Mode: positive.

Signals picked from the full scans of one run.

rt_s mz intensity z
979 648.298 8.4e1 -
979 653.245 5.6e1 -
979 710.272 5.5e1 -
979 1284.491 4.2e1 -
979 1279.520 1.3e2 1
979 701.255 1.2e2 -
979 645.237 9.7e1 -
979 605.265 8.7e1 -
979 637.243 8.2e1 -
979 703.258 7.5e1 -
979 651.260 7.2e1 -
979 1295.514 6.8e1 1
979 1269.452 6.8e1 -
979 721.245 6.1e1 -
979 717.257 5.9e1 -
979 683.256 5.4e1 -
979 1308.508 5.1e1 -
979 1244.500 5.0e1 -
980 608.840 1.4e2 -
980 705.252 1.2e2 -
980 701.263 1.1e2 -
980 1227.508 1.1e2 1
980 1251.478 9.4e1 1
980 712.270 8.3e1 -
980 654.252 7.7e1 -
980 595.235 7.6e1 -
980 436.376 7.0e1 -
980 703.246 6.5e1 1
980 658.277 6.5e1 -
980 728.268 5.9e1 -
980 669.234 4.8e1 -
980 1311.513 4.8e1 -
980 670.242 4.5e1 -
980 407.329 4.4e1 -
980 985.577 3.6e1 -
980 547.483 7.8e1 -
980 965.678 6.2e1 -
980 1055.617 4.9e1 -
980 349.283 4.8e1 -
980 499.494 4.4e1 -
981 921.653 9.6e1 -
981 598.503 8.6e1 -
981 583.572 8.6e1 -
981 542.551 5.7e1 -
981 519.454 7.2e1 -
981 502.413 6.3e1 -
981 500.503 3.6e1 -
982 569.570 7.5e1 -
982 941.575 6.6e1 -
982 394.337 5.7e1 -
982 688.655 5.4e1 -
982 631.261 4.8e1 -
982 490.418 9.7e1 -
982 854.463 8.1e1 -
982 652.645 7.9e1 -
982 377.295 7.6e1 -
982 971.573 6.4e1 -
982 422.362 6.0e1 -
983 498.384 1.2e2 -
983 860.453 1.2e2 -
983 925.601 1.1e2 -
983 589.530 9.6e1 -
983 497.465 9.3e1 -
983 934.498 9.3e1 -
983 664.644 8.3e1 -
983 635.604 8.0e1 -
983 690.658 5.9e1 -
983 143.959 5.1e1 -
983 700.654 4.6e1 -
983 605.253 4.5e1 -
983 434.362 4.1e1 -
983 313.235 3.9e1 -
983 531.433 9.7e1 -
983 450.393 9.1e1 -
983 654.581 8.4e1 -
983 940.551 8.3e1 -
983 633.591 8.2e1 -
983 820.447 8.2e1 -
983 436.371 7.9e1 -
983 947.474 7.6e1 -
983 659.510 7.2e1 -
983 644.473 6.6e1 -
983 462.382 6.5e1 -
983 637.621 6.1e1 -
983 948.497 5.9e1 -
983 627.513 5.8e1 -
983 639.525 5.7e1 -
983 409.344 4.8e1 -
983 471.355 4.7e1 -
983 891.652 3.6e1 -
983 906.453 3.6e1 -
984 593.555 1.4e2 -
984 670.565 1.2e2 -
984 466.415 1.2e2 -
984 638.615 1.2e2 -
984 530.434 1.0e2 -
984 463.385 9.2e1 -
984 545.465 8.8e1 -
984 616.445 8.4e1 -
984 501.386 7.8e1 -
984 469.342 6.0e1 -
984 429.304 5.8e1 -
984 426.391 5.6e1 -
984 570.577 5.5e1 -
984 897.553 5.2e1 -
984 688.491 4.0e1 -
984 424.353 1.4e2 -
984 587.471 1.3e2 -
984 553.531 1.3e2 -
984 512.505 1.2e2 -
984 519.447 1.1e2 -
984 642.560 1.0e2 -
984 465.393 9.6e1 -
984 366.304 8.8e1 -
984 502.407 7.3e1 -
984 102.086 7.0e1 -
984 597.478 6.5e1 -
984 367.297 6.2e1 -
984 652.557 5.7e1 -
984 291.248 5.7e1 -
984 853.539 5.5e1 -
985 532.462 1.4e2 -
985 441.352 1.2e2 -
985 650.628 1.1e2 -
985 479.415 1.1e2 -
985 635.596 9.9e1 -
985 640.536 9.4e1 -
985 517.426 8.4e1 -
985 461.364 8.2e1 -
985 692.667 7.3e1 -
985 698.608 7.2e1 -
985 422.354 6.5e1 -
985 556.563 5.8e1 -
985 483.368 5.7e1 -
985 419.335 5.3e1 -
985 663.431 5.2e1 -
985 511.379 5.1e1 -
985 402.280 4.9e1 -
985 607.570 1.4e2 -
985 551.507 1.4e2 -
985 605.548 1.4e2 -
985 523.477 1.3e2 -
985 535.472 1.3e2 -
985 612.505 1.1e2 -
985 601.523 9.2e1 -
985 447.348 8.5e1 -
985 802.597 6.8e1 1
985 751.496 4.9e1 -
985 381.308 4.4e1 -
985 694.688 3.8e1 -
986 646.600 1.4e2 -
986 567.538 1.3e2 -
986 335.268 1.1e2 -
986 617.558 8.4e1 -
986 712.609 7.9e1 -
986 540.425 7.2e1 -
986 655.549 7.0e1 -
986 703.519 6.7e1 -
986 353.284 4.0e1 -
986 837.552 1.4e2 -
986 481.425 1.2e2 -
986 509.465 1.1e2 -
986 610.606 1.1e2 -
986 487.361 1.0e2 -
986 531.438 9.6e1 -
986 449.369 9.5e1 -
986 649.603 8.5e1 -
986 621.590 8.2e1 -
986 704.666 6.7e1 -
986 555.427 6.3e1 -
986 368.299 5.5e1 -
986 651.646 5.5e1 -
986 103.957 5.2e1 -
986 427.377 4.8e1 -
986 711.585 4.6e1 -
986 413.362 3.9e1 -
986 680.682 3.5e1 -
987 558.473 1.2e2 -
987 603.536 1.2e2 -
987 547.471 1.2e2 -
987 512.392 1.2e2 -
987 609.587 9.7e1 -
987 477.391 8.4e1 -
987 730.444 8.2e1 -
987 443.320 8.2e1 -
987 377.291 7.9e1 -
987 462.383 7.2e1 -
987 663.618 6.8e1 -
987 809.520 6.4e1 -
987 555.551 6.2e1 -
987 446.333 6.1e1 -
987 765.483 6.0e1 -
987 513.504 5.8e1 -
987 659.614 5.8e1 -
987 645.492 5.6e1 -
987 403.287 4.0e1 -
987 607.559 1.3e2 -
987 545.444 1.0e2 -
987 459.330 7.8e1 -
987 716.675 5.0e1 -
